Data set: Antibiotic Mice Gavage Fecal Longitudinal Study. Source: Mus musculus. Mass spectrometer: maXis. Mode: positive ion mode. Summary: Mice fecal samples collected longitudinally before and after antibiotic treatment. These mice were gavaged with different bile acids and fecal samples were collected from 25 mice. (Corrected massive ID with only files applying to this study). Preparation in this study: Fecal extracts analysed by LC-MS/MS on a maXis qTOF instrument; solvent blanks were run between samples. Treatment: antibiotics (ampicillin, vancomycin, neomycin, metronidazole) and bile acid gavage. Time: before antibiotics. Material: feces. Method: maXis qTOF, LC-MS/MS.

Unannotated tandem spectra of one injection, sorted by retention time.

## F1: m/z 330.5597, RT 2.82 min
strong (>30%): 162.0548 282.0293
medium (5-30%): 130.0859 134.0605 163.0557 184.1302 190.0512 220.0273 224.0242 238.0372 246.0080 254.0347 256.0481 264.0185 300.0436
weak (<5%): 136.0745 242.0332 247.0084

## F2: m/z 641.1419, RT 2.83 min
strong (>30%): 208.0594 230.0418 453.0593
medium (5-30%): 162.0557 190.0482 209.0621 454.0615 471.0695
weak (<5%): 191.0564 225.0724 231.0436 331.0540 435.2256 436.1461 455.0612 457.0543 472.0782 473.0750

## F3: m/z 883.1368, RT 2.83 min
strong (>30%): 469.0311 470.0331
medium (5-30%): 190.0542 208.0605 396.0401 424.0336 467.0344 468.0256 468.9661 471.0288
weak (<5%): 208.0261 209.0621 378.0257 379.0322 425.0400 442.0428 486.0327 531.3401

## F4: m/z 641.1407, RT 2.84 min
strong (>30%): 208.0599 230.0423 453.0590
medium (5-30%): 162.0549 190.0508 209.0630 454.0621 471.0732
weak (<5%): 72.9423 225.0751 331.0358 432.1600 435.2361 440.2573 452.9870 455.0707 472.0699 494.0877

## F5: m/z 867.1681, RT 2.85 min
strong (>30%): 208.0601 453.0588
medium (5-30%): 171.1120 190.0541 209.0628 282.0229 454.0359 454.0651 455.0321 456.0933 471.0701
weak (<5%): 367.1728 453.9925 488.1282 492.2830 524.1570 698.3776 705.4380

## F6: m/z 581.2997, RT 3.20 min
strong (>30%): 202.0818 273.1194
medium (5-30%): 120.0837 167.0499 174.0526 182.0832 185.0528 192.0686 214.0490 245.1277 274.1165 279.1402 351.1260 375.1667 391.1544 392.1912 420.1925 482.2830

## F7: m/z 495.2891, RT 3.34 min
strong (>30%): 495.2953
medium (5-30%): 147.1106 183.1106 187.1415 200.1367 228.1337 251.1242 267.1212 280.1373 281.1554 329.1781 466.2689
weak (<5%): 191.1080 215.1331 225.0910 265.0948 268.1249 478.2656

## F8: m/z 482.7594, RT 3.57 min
strong (>30%): 187.1439 215.1404
medium (5-30%): 156.0763 173.0935 175.1191 181.0949 185.0923 188.1444 223.1083 273.1334 280.0992 300.1237 303.1333 328.2182 339.1742 363.1725 425.2137 464.2589

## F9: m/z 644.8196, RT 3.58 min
strong (>30%): 126.0561 204.0853
medium (5-30%): 127.0610 144.0685 166.0870 186.0818 186.1289 206.0800 214.1216 215.1305 228.1380 244.1683 301.0884 305.1638 323.1674 391.2404 572.2886 642.3929

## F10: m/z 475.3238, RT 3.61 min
strong (>30%): 475.3238
medium (5-30%): 91.0577 110.0723 120.0812 126.0220 126.0551 130.0810 136.0761 141.1072 145.1001 157.1030 185.1252 187.1525 190.1187 229.1131 236.1081 363.1928 395.2029

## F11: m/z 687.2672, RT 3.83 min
strong (>30%): 343.1644 464.2136 589.2991
medium (5-30%): 116.0649 180.1025 261.1224 303.1549 339.1765 344.1681 438.2013 465.2281 466.2367 467.2476 468.2455 563.2878 590.3045 591.3085 687.2687

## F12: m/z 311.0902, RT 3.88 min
strong (>30%): 247.0732
medium (5-30%): 119.0489 134.0578 145.0647 147.0414 191.0839 218.0707 219.0762 220.0873 231.0795 248.0779 249.0879
weak (<5%): 107.0490 115.0545 133.1058 173.0576 222.0620 235.0733

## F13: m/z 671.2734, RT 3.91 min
strong (>30%): 343.1635 671.2775
medium (5-30%): 86.1001 158.0918 186.0862 213.1271 218.9886 229.1199 251.1478 301.1375 303.1303 303.1642 311.1717 344.1373 344.1637 443.2205 466.2433 467.2479

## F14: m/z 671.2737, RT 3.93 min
strong (>30%): 343.1627 671.2643
medium (5-30%): 147.0424 177.0572 197.1221 215.1439 229.1335 244.1668 263.1325 285.1891 313.1706 344.1650 377.1267 427.2240 466.2285 467.2494 530.2692 653.2567

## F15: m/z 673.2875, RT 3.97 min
strong (>30%): 343.1616 344.1699 673.2863
medium (5-30%): 345.1749 468.2434 469.2542 470.2578 548.2038 549.2064
weak (<5%): 229.1392 263.1417 346.1778 381.1152 383.1196 397.2126 471.2643 550.2062 671.2726

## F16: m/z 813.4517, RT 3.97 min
strong (>30%): 242.1104 313.1487 575.3286 592.3101 610.3195
medium (5-30%): 408.2180 411.2526 426.2346 469.2025 489.2600 493.2481 576.3273 589.3043 611.3215 703.3880 723.3961 804.4338 810.8896

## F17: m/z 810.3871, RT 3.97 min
strong (>30%): 242.1118 313.1490
medium (5-30%): 175.1187 243.1115 274.1869 314.1484 341.1502 469.2106 489.2747 511.2421 568.2753 575.3291 576.3275 592.3024 703.3774 723.4001 804.4296 810.3938

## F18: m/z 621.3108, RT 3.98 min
strong (>30%): 218.1004 331.1845 477.9893 540.0044
medium (5-30%): 120.0794 235.1064 245.1112 263.1353 313.1706 331.9560 359.1787 393.9666 413.9769 415.9727 455.9810 475.9923 541.0019 558.0151

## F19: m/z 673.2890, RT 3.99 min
strong (>30%): 343.1636 344.1707 673.2884
medium (5-30%): 345.1733 469.2548 470.2618 548.2043 549.2109
weak (<5%): 159.0930 180.1027 303.1718 326.1562 346.1810 381.1160 383.1238 468.2473 471.2598 550.2069

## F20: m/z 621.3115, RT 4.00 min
strong (>30%): 331.1846 540.0056
medium (5-30%): 116.0713 218.0990 263.1389 297.1440 313.1732 331.9536 353.9475 359.1751 393.9714 413.9810 415.9703 455.9860 475.9933 477.9881 541.0136 558.0145

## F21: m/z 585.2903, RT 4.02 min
strong (>30%): 166.0495
medium (5-30%): 108.0472 116.0717 120.0816 122.0589 138.0541 167.0506 181.0965 200.1388 251.1393 295.1659 296.1707 323.1618 325.1442 585.2885
weak (<5%): 171.1086 342.1859 541.2608

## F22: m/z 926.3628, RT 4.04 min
strong (>30%): 462.2634 463.2695 480.2755 498.2849
medium (5-30%): 337.2516 464.2679 478.2571 481.2753 482.2729 496.2698 499.2887 500.2929 514.2772 596.2524
weak (<5%): 338.2484 460.2467 479.2642 516.2973

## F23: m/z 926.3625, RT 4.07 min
strong (>30%): 462.2653 480.2767 498.2865
medium (5-30%): 337.2505 463.2667 464.2656 478.2583 481.2794 482.2766 499.2957
weak (<5%): 295.0937 338.2540 460.2492 496.2709 497.2766 500.2851 514.2856 516.2961

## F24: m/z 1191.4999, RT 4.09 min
strong (>30%): 462.2648 480.2800 498.2876 516.3042 1111.5475
medium (5-30%): 463.2651 481.2872 499.2911 500.2975 1013.5486 1013.5924 1014.5480 1014.5920 1015.5641 1031.5848 1093.5334 1094.5496 1114.5189

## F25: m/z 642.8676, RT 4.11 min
strong (>30%): 212.1017 295.1384 313.1528 390.2089 408.2242 409.2064
medium (5-30%): 136.0762 184.1086 187.1439 197.1299 199.1034 215.1371 296.1248 381.2070 426.2341 486.3025 589.3023 642.8690

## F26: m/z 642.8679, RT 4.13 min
strong (>30%): 184.1078 212.1021 295.1376 296.1235 313.1480 390.2072 408.2226 409.2103 426.2316
medium (5-30%): 136.0763 187.1418 195.0741 199.1060 215.1391 272.1684 348.7188 378.2013 642.8714

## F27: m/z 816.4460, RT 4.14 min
strong (>30%): 229.1529 425.2756
medium (5-30%): 136.0801 169.1349 177.0544 197.1283 198.1287 229.1213 293.1104 295.1223 295.2179 296.1953 392.1880 462.2621 489.2415 588.2999 589.2963 816.4401

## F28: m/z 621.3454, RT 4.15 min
strong (>30%): 477.9878 540.0030 558.0132
medium (5-30%): 234.1106 252.1222 289.9391 311.1724 329.1844 331.9500 339.1643 351.9580 393.9671 413.9759 415.9708 455.9845 457.9812 475.9922 541.0051

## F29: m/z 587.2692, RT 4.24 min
strong (>30%): 116.0711 120.0793 166.0474 263.1364 297.1441
medium (5-30%): 159.0878 167.0512 183.0768 185.0907 187.1368 194.0841 196.0599 206.1111 214.0665 229.0785 285.2297 298.1469 325.1399

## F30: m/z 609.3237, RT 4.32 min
strong (>30%): 206.1142 277.1887 359.1557 360.1604 466.2322
medium (5-30%): 180.1028 204.0845 278.1942 358.1494 424.2421 425.2538 442.2648 443.2716 462.2674 467.2367 468.2526 482.2352 591.3135

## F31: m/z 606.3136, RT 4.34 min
strong (>30%): 206.1178 277.1895 359.1556 424.2556 442.2689
medium (5-30%): 116.0711 136.0754 147.1129 166.0852 207.1224 220.1341 234.1151 263.1366 297.1783 313.1759 315.1855 425.2670 441.2411

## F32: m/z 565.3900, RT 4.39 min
strong (>30%): 565.3864
medium (5-30%): 86.0983 111.0811 115.0875 120.0845 127.0835 131.0791 158.0916 160.0428 175.1419 206.1140 211.1375 213.1272 220.1305 301.1065 317.2068 513.3551 563.3361

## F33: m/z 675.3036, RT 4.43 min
strong (>30%): 180.1003 383.1238
medium (5-30%): 181.1032 305.1801 384.1234 385.1215 470.2581
weak (<5%): 120.0829 126.0874 181.0565 209.1345 228.1287 251.1426 274.1645 303.1610 471.2648 472.2855 536.2296

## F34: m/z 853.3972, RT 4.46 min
strong (>30%): 323.0875 371.2553 439.1883 587.2358 588.2383 617.2476
medium (5-30%): 220.1297 315.1309 353.2424 354.2468 372.2560 389.2654 422.1593 440.1861 493.1921 589.2451 618.2505 853.3951

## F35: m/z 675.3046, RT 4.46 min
strong (>30%): 180.1003 383.1233
medium (5-30%): 173.1287 181.1037 305.1855 384.1284 385.1265 470.2618
weak (<5%): 120.0812 129.1026 177.0538 202.0825 229.1576 261.1521 304.1759 365.1225 471.2693 672.3492

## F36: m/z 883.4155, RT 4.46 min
strong (>30%): 323.0883 439.1832 617.2449 618.2457
medium (5-30%): 267.1663 315.1294 324.0947 421.1732 422.1563 440.1873 493.1911 589.2504 590.2596 619.2515 883.4169
weak (<5%): 250.1438 316.1325 494.1986

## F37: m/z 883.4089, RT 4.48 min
strong (>30%): 323.0891 439.1833 617.2463 618.2468
medium (5-30%): 250.1404 267.1691 315.1320 324.0911 422.1601 440.1890 493.1917 589.2516 590.2548 619.2514 883.4077
weak (<5%): 298.1035 347.1582 421.1688

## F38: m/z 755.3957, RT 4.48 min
strong (>30%): 353.2415 371.2564
medium (5-30%): 137.0633 177.0509 209.1343 271.1649 317.2220 335.2348 336.2308 343.2577 354.2433 372.2583 389.2635 390.2684
weak (<5%): 313.0971 327.1388 359.2029 371.1676

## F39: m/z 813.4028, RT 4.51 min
strong (>30%): 237.1592
medium (5-30%): 200.1839 216.1006 220.1325 221.1371 238.1629 277.1823 279.1337 285.1888 311.1988 381.1667 412.1647 465.2268 466.2621 577.2516 665.3594 673.3482 813.4031

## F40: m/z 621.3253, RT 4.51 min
strong (>30%): 373.1764 466.2289 477.9870 540.0046 558.0157
medium (5-30%): 331.9527 374.1759 393.9667 413.9722 415.9700 416.9633 455.9957 464.2220 465.2211 467.2307 475.9902 496.2468 541.0050

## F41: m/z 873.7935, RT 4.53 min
strong (>30%): 204.0846 326.2400 439.3232
medium (5-30%): 126.0554 185.1631 205.0836 213.1604 230.1141 276.1599 295.2229 327.2394 332.1866 464.2794 552.3892 591.3133 592.3225 667.4387 851.4389

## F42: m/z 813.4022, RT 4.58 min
strong (>30%): 237.1580 813.4016
medium (5-30%): 219.1446 220.1328 238.1582 429.1961 577.2497 648.3284 649.3177
weak (<5%): 221.1311 267.1707 341.1075 455.2223 549.2604 550.2497 578.2428 665.3456 673.3775

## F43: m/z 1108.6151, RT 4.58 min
strong (>30%): 591.3157 592.3179 593.3295 594.3353
medium (5-30%): 265.1539 267.1701 293.1571 441.1992 469.2449 593.2326 595.3353 650.2954
weak (<5%): 204.0849 443.2126 615.3168 616.3058 643.3338 649.2690

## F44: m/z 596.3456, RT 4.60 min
strong (>30%): 343.1624 344.1695 345.1736
medium (5-30%): 346.1765 468.2465 469.2518 470.2608 471.2644 593.3282 594.3317 596.3480
weak (<5%): 271.1411 285.1561 472.2695

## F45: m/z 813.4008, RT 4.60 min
strong (>30%): 220.1282 237.1599
medium (5-30%): 211.1494 213.1221 214.1172 219.1702 277.2157 312.1904 335.2164 339.0858 339.1672 355.2528 373.2736 575.2579 576.2327 591.3207 648.3184 813.4123

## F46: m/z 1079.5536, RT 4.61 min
strong (>30%): 591.3137 592.3192 593.3309
medium (5-30%): 594.3354 595.3505
weak (<5%): 322.1463 329.0945 343.1520 344.1621 447.2705 500.2995 590.3244 591.2151 592.1935 596.3474 616.3486

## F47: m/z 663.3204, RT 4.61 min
strong (>30%): 259.1656 294.0951 322.0902 435.1699
medium (5-30%): 137.0556 179.0676 195.1397 197.1239 207.0287 229.1464 258.1750 263.1374 293.0825 323.0955 338.0730 371.2469 381.1018 399.2475

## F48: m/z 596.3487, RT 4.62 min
strong (>30%): 343.1622 344.1693 345.1757 470.2607
medium (5-30%): 346.1783 468.2457 469.2505 471.2642 593.3292 594.3341 596.3458
weak (<5%): 166.0856 180.1034 187.1424 285.1571 301.1053 325.1516 472.2688

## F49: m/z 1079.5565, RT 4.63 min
strong (>30%): 591.3142 592.3163 593.3288
medium (5-30%): 594.3290 595.3469
weak (<5%): 138.0544 147.0437 313.1550 329.1014 339.1819 344.1694 413.2032 468.2770 590.3116 591.2229 596.3422 597.3236 701.3405

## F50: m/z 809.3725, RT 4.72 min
strong (>30%): 220.1327 237.1584 263.1372 425.1670 573.2184 574.2245
medium (5-30%): 136.0728 238.1595 277.2145 337.0652 355.2590 369.1778 373.2806 408.1397 409.1441 425.1208 426.1752 575.2275

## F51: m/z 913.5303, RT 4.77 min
strong (>30%): 355.2599 373.2730 389.2671
medium (5-30%): 159.0868 173.1169 277.2100 304.1736 353.2458 354.2558 356.2675 371.2556 372.2521 374.2740 387.2500 390.2741 391.2779 407.2805 408.2795

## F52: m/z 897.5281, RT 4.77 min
strong (>30%): 355.2611 373.2692
medium (5-30%): 126.0223 159.1110 243.1351 273.1698 277.2149 295.2206 309.2359 337.2541 353.2430 356.2631 374.2731 375.2737 389.2730 390.2721 391.2761 392.2732

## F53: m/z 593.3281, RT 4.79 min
strong (>30%): 343.1621 344.1688
medium (5-30%): 345.1747 469.2491 470.2576 591.3040
weak (<5%): 173.1340 180.0991 237.1186 271.1690 272.1610 301.1054 315.1519 337.2484 346.1780 466.2282 467.2350 468.2411

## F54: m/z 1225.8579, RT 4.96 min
strong (>30%): 355.2608 373.2704 391.2787
medium (5-30%): 356.2672 374.2749 375.2762 389.2587 392.2828 409.2870 817.5545
weak (<5%): 191.0662 383.1037 393.2956 407.2707 408.2855 410.2925 625.3293 819.5924

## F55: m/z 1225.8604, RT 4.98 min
strong (>30%): 355.2602 373.2706 391.2812 817.5782
medium (5-30%): 356.2636 374.2741 392.2845 409.2910 410.2953 818.5820 819.5844
weak (<5%): 337.2498 357.2651 375.2766 393.2861 407.2758 799.5660 820.5886

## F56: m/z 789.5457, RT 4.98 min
strong (>30%): 327.2297 345.2410
medium (5-30%): 253.1908 328.2323 346.2462 355.2566 363.2501 373.2707 377.2710
weak (<5%): 107.0862 159.1156 233.1488 309.2179 327.1796 356.2697 359.2655 374.2768 378.2753

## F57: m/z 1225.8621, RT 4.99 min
strong (>30%): 373.2703 817.5777 818.5812
medium (5-30%): 355.2603 374.2745 391.2809 392.2847 409.2915 819.5845
weak (<5%): 356.2647 407.2758 410.2949 799.5685 820.5846

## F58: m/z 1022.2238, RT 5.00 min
strong (>30%): 355.2603 373.2704 391.2809 817.5764
medium (5-30%): 356.2634 374.2735 392.2843 409.2914 410.2959 818.5804 819.5812
weak (<5%): 357.2655 375.2760 393.2896 407.2791 411.2979 799.5646 820.5865

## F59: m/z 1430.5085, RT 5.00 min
strong (>30%): 817.5753 818.5798
medium (5-30%): 373.2706 391.2809 819.5825 1225.8617
weak (<5%): 355.2589 374.2710 392.2861 409.2913 818.0775 820.5834 1021.7179 1022.2277 1226.8682 1227.8757

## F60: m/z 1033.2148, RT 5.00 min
strong (>30%): 355.2581 373.2686 391.2801 431.2719 817.5722
medium (5-30%): 356.2616 374.2708 392.2855 409.2882 410.2974 426.3202 427.3160 432.2774 818.5890 819.5659 839.5573 840.5706 841.5692

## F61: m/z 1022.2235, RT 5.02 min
strong (>30%): 355.2609 373.2703 391.2815 817.5768
medium (5-30%): 356.2640 374.2738 392.2839 409.2907 818.5815 819.5760
weak (<5%): 357.2652 375.2749 393.2906 407.2763 410.2956 799.5616 800.5661

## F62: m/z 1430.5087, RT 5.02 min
strong (>30%): 817.5789 818.5816
medium (5-30%): 373.2715 391.2806 819.5870
weak (<5%): 355.2592 374.2742 392.2823 407.2790 409.2930 799.5644 815.5679 816.5697 820.5842 821.5982 1225.8729 1226.8700 1227.8767

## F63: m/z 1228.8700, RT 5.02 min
strong (>30%): 355.2605 373.2709 374.2740 391.2817
medium (5-30%): 356.2638 392.2854 409.2916 817.5797 818.5826
weak (<5%): 337.2481 357.2679 375.2782 393.2880 410.2953 412.3021 799.5706 819.5869 820.5865

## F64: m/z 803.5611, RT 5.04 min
strong (>30%): 341.2448 359.2553
medium (5-30%): 323.2333 342.2481 355.2589 360.2580 373.2701
weak (<5%): 159.1162 213.1610 281.2218 324.2385 337.2497 343.2505 356.2627 361.2617 374.2741 377.2687 412.3035

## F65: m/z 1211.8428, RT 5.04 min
strong (>30%): 341.2444 359.2563 373.2721 377.2665 803.5593
medium (5-30%): 342.2470 355.2664 360.2603 374.2743 395.2784 804.5641
weak (<5%): 361.2723 375.2556 378.2759 379.2586 391.2762 785.5651 805.5683

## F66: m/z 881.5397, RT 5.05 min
strong (>30%): 355.2611 357.2741 373.2706
medium (5-30%): 173.1320 177.0547 221.1465 231.1267 277.2155 303.1701 337.2496 356.2664 358.2815 374.2702 375.2837 391.2801
weak (<5%): 237.1833 338.2583 474.2422

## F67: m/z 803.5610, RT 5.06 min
strong (>30%): 341.2445 359.2559
medium (5-30%): 342.2497 355.2603 360.2587 373.2697
weak (<5%): 159.1166 187.1336 279.2302 323.2320 337.2500 356.2592 361.2579 374.2712 377.2650 395.2398 395.2948 412.3000

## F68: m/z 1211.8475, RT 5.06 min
strong (>30%): 359.2542 373.2707 377.2664 803.5609
medium (5-30%): 341.2413 342.2550 360.2577 374.2715 378.2677 391.2747 395.2724 804.5683
weak (<5%): 355.2559 356.2637 361.2560 768.5470 785.5539 805.5894

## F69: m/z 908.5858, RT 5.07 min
strong (>30%): 464.2798 500.2993
medium (5-30%): 184.1029 277.2132 355.2572 373.2699 464.1837 465.2935 482.2919 483.3065 497.1340 501.3012 502.3058
weak (<5%): 129.1023 247.1383 407.3178 466.2848 467.2816

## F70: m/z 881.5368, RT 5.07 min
strong (>30%): 355.2596 373.2729
medium (5-30%): 213.1197 263.1377 337.2502 353.2504 356.2658 357.2760 374.2772 375.2769 391.2801 477.3063
weak (<5%): 173.1383 319.2419 335.2291 358.2798 472.1388 473.2953

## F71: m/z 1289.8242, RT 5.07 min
strong (>30%): 373.2700 391.2813
medium (5-30%): 355.2586 357.2745 374.2712 392.2792 432.3131 817.5742 818.6014
weak (<5%): 355.2152 375.2768 389.2652 415.2978 784.5798 801.5673 802.5906 818.5342 881.5412

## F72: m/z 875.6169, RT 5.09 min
strong (>30%): 373.2698 413.3015 431.3104
medium (5-30%): 355.2576 356.2538 374.2701 395.2990 396.2943 414.3040 415.3108 432.3162 433.3154
weak (<5%): 337.2427 412.2943 429.3040 466.3115 467.3363 542.2949

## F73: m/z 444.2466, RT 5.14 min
strong (>30%): 138.0903 251.1729
medium (5-30%): 122.0596 139.0937 140.1043 207.1486 444.2472
weak (<5%): 94.0651 119.0892 150.1247 166.0848 179.1530 208.1520 233.1677 235.1392 252.1751 279.1592 297.1780

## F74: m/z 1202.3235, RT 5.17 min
strong (>30%): 279.2281 280.2289 373.2725 391.2807 769.4942 817.5803 818.5860
medium (5-30%): 301.2122 374.2719 383.1746 383.1955 389.2429 389.2718 392.2856 395.2852 553.3371 770.4551 770.4926
